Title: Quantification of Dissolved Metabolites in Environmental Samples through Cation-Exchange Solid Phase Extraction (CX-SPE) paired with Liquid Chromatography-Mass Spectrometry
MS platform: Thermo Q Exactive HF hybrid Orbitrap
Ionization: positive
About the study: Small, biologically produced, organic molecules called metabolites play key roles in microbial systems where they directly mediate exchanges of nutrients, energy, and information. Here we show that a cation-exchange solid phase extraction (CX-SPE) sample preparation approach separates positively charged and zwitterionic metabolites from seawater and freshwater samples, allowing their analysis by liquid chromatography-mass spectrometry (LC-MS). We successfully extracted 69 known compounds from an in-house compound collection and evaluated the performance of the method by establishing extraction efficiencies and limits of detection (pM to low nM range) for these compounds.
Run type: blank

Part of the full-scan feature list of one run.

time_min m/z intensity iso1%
8.76 372.961 1.6e4 -
8.78 105.045 1.0e5 -
8.78 466.990 3.0e4 -
8.78 335.158 2.1e4 -
8.78 121.029 2.0e4 -
8.78 163.086 1.7e4 -
8.78 170.096 1.6e4 -
8.78 272.152 1.5e4 -
8.79 317.171 2.5e4 -
8.79 155.054 2.4e4 -
8.79 590.063 2.2e4 -
8.79 411.260 2.1e4 -
8.79 233.112 2.1e4 -
8.79 427.154 2.0e4 -
8.79 97.065 1.9e4 -
8.79 169.097 1.8e4 -
8.79 208.170 1.4e4 -
8.81 379.591 2.3e4 -
8.81 127.061 1.8e4 -
8.81 122.060 1.7e4 -
8.81 421.048 1.3e4 -
8.83 106.053 5.4e4 -
8.83 448.164 2.5e4 -
8.83 362.023 2.1e4 -
8.83 167.093 1.8e4 -
8.83 158.096 1.8e4 -
8.84 333.169 8.8e4 -
8.84 113.035 7.6e4 -
8.84 580.686 2.5e4 -
8.84 313.143 2.3e4 -
8.84 353.207 2.1e4 -
8.84 525.105 2.0e4 -
8.84 114.055 1.7e4 -
8.84 399.347 1.6e4 -
8.84 68.462 1.4e4 -
8.84 127.075 1.3e4 -
8.86 100.051 1.8e4 -
8.87 606.140 4.0e4 -
8.87 124.039 1.8e4 -
8.87 616.263 1.4e4 -
8.87 195.113 1.4e4 -
8.89 256.107 3.8e4 -
8.89 138.055 2.7e4 -
8.89 407.049 2.0e4 -
8.89 137.107 1.8e4 -
8.89 96.058 1.6e4 -
8.89 506.039 1.5e4 -
8.89 211.867 1.4e4 -
8.89 157.134 1.3e4 -
8.90 183.965 8.2e4 -
8.90 395.053 6.3e4 -
8.90 420.107 3.7e4 -
8.90 403.233 1.9e4 -
8.90 101.108 1.8e4 -
8.90 212.164 1.3e4 -
8.92 126.077 2.9e4 -
8.92 525.652 2.4e4 -
8.92 141.102 1.8e4 -
8.92 397.580 1.4e4 -
8.93 189.019 2.5e4 -
8.93 141.066 1.5e4 -
8.93 244.118 1.4e4 -
8.95 140.070 1.4e4 -
8.95 170.100 1.4e4 -
8.95 77.039 1.4e4 -
8.97 275.277 2.6e4 -
8.97 131.126 2.2e4 -
8.97 131.162 2.2e4 -
8.97 220.133 2.1e4 -
8.97 161.096 1.7e4 -
8.97 176.139 1.7e4 -
8.98 379.171 3.0e4 -
8.98 68.050 2.1e4 -
8.98 98.097 1.8e4 -
9.00 456.155 2.6e4 -
9.00 315.300 2.1e4 -
9.00 398.125 1.5e4 -
9.01 227.433 2.3e4 -
9.01 155.054 1.7e4 -
9.03 340.619 3.3e4 -
9.03 136.076 2.8e4 -
9.03 475.645 1.6e4 -
9.03 194.128 1.6e4 -
9.03 256.263 1.5e4 -
9.03 298.176 1.4e4 -
9.04 182.081 2.5e4 -
9.04 140.034 2.2e4 -
9.04 174.112 1.8e4 -
9.04 122.060 1.5e4 -
9.04 151.032 1.5e4 -
9.04 372.961 1.5e4 -
9.06 461.139 9.0e4 -
9.06 252.025 3.1e4 -
9.06 207.124 2.3e4 -
9.06 126.086 2.2e4 -
9.06 149.060 1.8e4 -
9.06 233.915 1.6e4 -
9.06 371.229 1.6e4 -
9.06 166.086 1.4e4 -
9.06 285.181 1.4e4 -
